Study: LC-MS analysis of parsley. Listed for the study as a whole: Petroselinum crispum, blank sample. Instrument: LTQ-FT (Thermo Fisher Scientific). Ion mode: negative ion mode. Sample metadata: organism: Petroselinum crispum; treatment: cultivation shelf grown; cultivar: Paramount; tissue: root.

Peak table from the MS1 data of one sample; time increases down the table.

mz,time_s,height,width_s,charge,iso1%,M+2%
503.1737,737,7.1e4,11,2,34,-
310.1142,737,5.9e4,13,-,-,-
346.1176,737,3.9e4,11,-,-,-
228.0798,737,3.0e4,14,-,-,-
343.9946,737,2.0e4,23,-,-,-
356.1196,738,4.6e4,20,1,27,-
412.1343,738,3.0e4,13,-,-,-
239.0769,738,2.1e4,14,-,-,-
345.4620,738,2.0e4,13,-,-,-
368.4939,738,1.8e4,11,-,-,-
461.1509,738,1.8e4,8,-,-,-
681.1524,738,1.7e4,11,-,-,-
517.1715,738,1.6e4,11,-,-,-
407.1404,738,1.5e4,13,-,-,-
355.1356,740,5.5e4,10,-,-,-
421.1561,740,4.5e4,13,-,-,-
237.0618,740,3.9e4,12,-,-,-
552.7365,740,2.8e4,9,-,-,-
441.0918,740,2.7e4,12,-,-,-
502.4885,740,1.6e4,6,-,-,-
528.1337,740,1.6e4,15,-,-,-
357.1038,740,1.4e4,18,-,-,-
325.1423,740,1.3e4,7,-,-,-
425.1844,740,1.3e4,11,-,-,-
517.0807,740,1.3e4,9,-,-,-
433.1198,741,6.7e4,10,-,-,-
279.0391,741,5.3e4,19,-,-,-
299.0618,741,2.0e4,7,-,-,-
539.1822,741,1.9e4,17,-,-,-
559.8883,741,1.3e4,43,-,-,-
343.1245,743,5.4e4,10,-,-,-
387.1142,743,4.6e4,14,-,-,-
945.2708,743,4.5e4,7,1,36,-
993.3634,743,3.8e4,6,-,-,-
573.1798,743,3.2e4,9,-,-,-
1348.9406,743,3.1e4,25,-,-,-
431.1044,743,2.3e4,13,-,-,-
688.1699,743,2.3e4,6,-,-,-
1032.3031,743,2.0e4,6,-,-,-
562.5161,743,1.8e4,26,-,-,-
